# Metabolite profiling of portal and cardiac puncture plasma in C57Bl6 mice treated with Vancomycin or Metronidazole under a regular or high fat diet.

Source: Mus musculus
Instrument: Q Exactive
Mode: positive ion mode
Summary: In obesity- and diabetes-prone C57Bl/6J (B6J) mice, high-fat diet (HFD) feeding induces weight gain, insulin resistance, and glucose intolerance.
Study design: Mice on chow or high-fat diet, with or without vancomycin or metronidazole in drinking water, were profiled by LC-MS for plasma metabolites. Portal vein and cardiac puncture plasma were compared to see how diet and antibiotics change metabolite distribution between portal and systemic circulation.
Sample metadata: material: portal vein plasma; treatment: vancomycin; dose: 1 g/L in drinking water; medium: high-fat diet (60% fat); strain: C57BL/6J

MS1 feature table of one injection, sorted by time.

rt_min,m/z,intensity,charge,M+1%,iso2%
3.37,631.157,4.9e5,-,-,-
3.37,775.217,1.6e5,1,23,-
3.38,292.171,1.7e5,-,-,-
3.40,570.454,1.6e5,-,-,-
3.41,667.135,2.1e6,-,-,-
3.41,291.168,8.9e5,-,-,-
3.41,146.080,6.0e5,-,-,-
3.41,697.205,5.7e5,1,50,38
3.41,666.126,4.7e5,-,-,-
3.41,774.213,2.8e5,-,-,-
3.42,199.143,5.3e5,1,14,-
3.42,669.128,4.5e5,-,-,-
3.42,74.351,3.5e5,-,-,-
3.42,86.060,2.3e5,-,-,-
3.44,114.091,2.8e5,-,-,-
3.44,74.060,2.6e5,-,-,-
3.45,116.045,1.3e6,-,-,-
3.46,702.103,1.6e5,-,-,-
3.47,116.045,1.5e6,-,-,-
3.49,650.132,3.7e5,-,-,-
3.49,703.134,5.1e5,1,39,60
3.49,165.111,3.6e5,-,-,-
3.49,686.108,1.6e5,1,36,66
3.51,208.063,6.5e5,-,-,-
3.53,132.065,2.7e5,-,-,-
3.54,114.054,3.3e5,-,-,-
3.54,146.979,2.1e5,-,-,-
3.56,211.188,8.7e5,-,-,-
3.57,131.056,2.6e5,-,-,-
3.57,188.066,1.9e5,-,-,-
3.57,116.045,2.2e6,-,-,-
3.58,281.194,2.2e5,-,-,-
3.59,116.045,2.3e6,1,3,-
3.59,231.071,3.2e5,1,11,-
3.59,157.071,2.1e5,-,-,-
3.60,299.977,1.8e5,1,11,-
3.62,181.032,4.0e5,-,-,-
3.64,121.068,1.8e5,-,-,-
3.67,116.045,2.0e6,-,-,-
3.67,123.050,2.7e5,-,-,-
3.67,240.034,6.8e5,-,-,-
3.67,218.137,2.8e5,-,-,-
3.68,130.049,2.0e6,-,-,-
3.68,129.065,1.3e6,-,-,-
3.68,176.037,6.9e5,-,-,-
3.69,123.050,3.4e5,-,-,-
3.69,116.045,1.5e6,-,-,-
3.69,247.091,1.1e6,-,-,-
3.69,144.981,3.7e5,-,-,-
3.69,86.096,3.6e5,-,-,-
3.70,115.050,6.4e5,-,-,-
3.70,216.122,2.3e5,-,-,-
3.71,726.141,3.4e5,-,-,-
3.71,134.026,1.8e5,-,-,-
3.71,226.142,3.0e5,-,-,-
3.72,306.134,2.2e5,-,-,-
3.72,130.049,2.2e6,1,6,-
3.72,124.052,4.2e5,1,7,-
3.72,193.087,2.6e5,-,-,-
3.72,275.104,2.3e5,1,18,-
3.72,727.144,1.6e5,-,-,-
3.73,210.113,3.9e5,-,-,-
3.73,312.124,2.1e5,-,-,-
3.74,313.089,1.6e5,-,-,-
3.74,375.192,1.6e5,1,29,-
3.74,147.076,1.7e6,1,6,-
3.74,129.065,1.6e6,1,6,-
3.74,263.104,3.7e5,-,-,-
3.74,158.080,3.6e5,-,-,-
3.74,314.085,3.0e5,-,-,-
3.74,330.134,2.7e5,1,20,-
3.75,130.049,2.3e6,-,-,-
3.75,250.986,3.3e5,-,-,-
3.76,185.127,5.4e5,1,12,-
3.76,199.107,2.9e5,-,-,-
3.77,130.049,2.2e6,-,-,-
3.79,162.075,2.9e5,-,-,-
3.79,144.981,3.8e5,-,-,-
3.79,146.979,2.2e5,-,-,-
3.82,173.077,1.8e5,-,-,-
3.83,248.111,2.7e5,-,-,-
3.84,614.479,2.2e5,-,-,-
3.84,241.091,1.7e5,-,-,-
3.84,132.065,2.5e5,-,-,-
3.86,209.137,8.2e5,-,-,-
3.86,168.122,8.0e5,-,-,-
3.87,230.101,6.9e5,-,-,-
3.87,212.091,2.2e5,-,-,-
3.87,90.054,1.5e5,-,-,-
3.88,162.054,4.8e5,-,-,-
3.88,133.085,2.6e5,-,-,-
3.88,163.086,2.5e5,-,-,-
3.89,89.059,2.6e5,-,-,-
3.91,184.985,1.7e5,-,-,-
3.91,600.464,1.5e5,-,-,-
3.94,86.060,3.4e5,-,-,-
3.95,481.278,3.3e5,1,13,-
3.97,499.289,3.4e5,1,15,-
3.98,480.275,1.0e6,-,-,-
3.98,498.285,1.2e6,-,-,-
3.98,462.264,1.6e5,-,-,-
4.00,267.178,4.8e5,1,15,-
4.00,284.205,2.0e5,-,-,-
4.00,738.527,1.9e5,-,-,-
4.01,139.049,1.1e6,-,-,-
4.01,755.553,4.7e5,1,50,13
4.01,121.039,4.2e5,-,-,-
4.01,146.059,1.0e6,-,-,-
4.02,369.349,5.6e5,1,36,-
4.06,250.092,1.4e6,1,11,-
4.06,717.194,2.0e5,-,-,-
4.06,107.052,1.9e5,-,-,-
4.06,664.192,1.6e5,1,42,-
4.07,202.106,2.0e5,-,-,-
4.07,171.101,1.8e5,-,-,-
4.07,88.039,1.5e5,-,-,-
4.07,146.055,3.5e5,-,-,-
4.07,136.042,1.6e5,-,-,-
4.08,278.104,1.8e5,-,-,-
4.08,188.073,1.6e6,-,-,-
4.08,189.061,4.2e5,-,-,-
4.08,183.075,3.8e5,-,-,-
4.08,178.052,3.6e5,-,-,-
4.08,104.045,2.7e5,-,-,-
4.08,115.045,2.4e5,-,-,-
4.08,507.861,1.9e5,-,-,-
4.08,327.137,1.9e5,-,-,-
4.08,187.095,1.8e5,-,-,-
4.09,130.049,1.5e6,1,5,-
4.09,130.158,7.7e5,-,-,-
4.09,190.106,6.6e5,1,13,-
4.09,228.194,1.5e5,-,-,-
4.09,147.050,1.9e5,-,-,-
4.10,667.135,4.2e5,-,-,-
4.10,632.165,1.7e5,-,-,-
4.10,194.047,1.5e6,1,7,6
4.10,616.171,1.1e6,1,45,-
4.10,669.175,1.0e6,1,43,-
4.10,679.121,6.6e5,1,45,-
4.10,116.046,3.2e5,-,-,-
4.10,232.189,3.0e5,-,-,-
4.10,342.246,2.6e5,-,-,-
4.10,698.208,2.0e5,-,-,-
4.10,699.204,1.7e5,-,-,-
4.10,654.125,1.6e5,-,-,-
4.10,115.045,3.1e5,-,-,-
4.10,474.840,2.5e5,-,-,-
4.11,668.141,2.3e5,-,-,-
4.11,138.090,1.6e5,-,-,-
4.11,74.096,1.5e6,-,-,-
4.11,681.119,2.4e5,-,-,-
4.12,682.121,1.8e5,-,-,-
4.13,214.179,4.6e5,-,-,-
4.13,664.156,3.3e5,1,58,19
4.13,670.120,1.6e5,1,20,-
4.13,717.158,5.2e5,1,41,39
4.14,480.789,2.2e6,1,10,100
4.14,478.792,7.9e5,-,-,-
4.14,697.205,5.2e5,-,-,-
4.14,496.764,3.0e5,-,-,-
4.14,441.327,2.8e5,2,52,-
4.14,700.131,2.1e5,-,-,-
4.14,658.505,3.3e5,-,-,-
4.14,498.761,2.5e5,-,-,-
4.14,155.042,1.3e6,1,5,-
4.14,178.118,1.1e6,1,9,-
4.14,116.046,4.6e5,-,-,-
4.14,147.075,3.5e5,-,-,-
4.14,748.222,2.8e5,-,-,-
4.14,652.148,1.8e5,-,-,-
4.15,134.057,8.6e5,1,4,-
4.15,265.112,6.1e5,1,10,-
4.15,671.174,3.0e5,1,41,-
4.15,499.368,2.3e5,-,-,-
4.15,360.066,2.1e5,-,-,-
4.15,213.051,2.0e5,-,-,-
4.15,484.785,7.1e5,-,-,-
4.15,510.203,1.5e5,-,-,-
4.16,470.849,1.5e5,-,-,-
4.17,267.057,2.2e6,-,-,-
4.17,503.865,4.7e5,-,-,-
4.17,72.044,3.0e5,-,-,-
4.17,262.101,1.5e5,-,-,-
4.17,145.169,1.5e5,-,-,-
4.17,287.108,5.5e5,-,-,-
4.17,73.039,4.4e5,-,-,-
4.17,172.096,2.3e5,-,-,-
4.17,501.867,2.0e5,-,-,-
4.17,134.066,1.8e5,-,-,-
4.17,98.023,1.6e5,-,-,-
4.18,479.830,2.5e6,1,12,3
4.18,268.060,2.2e5,-,-,-
4.18,400.287,1.6e5,-,-,-
4.19,194.065,8.0e5,-,-,-
4.19,505.863,5.0e5,-,-,-
4.19,176.091,1.9e5,-,-,-
4.19,211.037,1.8e5,-,-,-
4.20,130.060,4.5e5,-,-,-
4.20,644.489,2.2e5,-,-,-
4.20,501.051,5.5e5,-,-,-
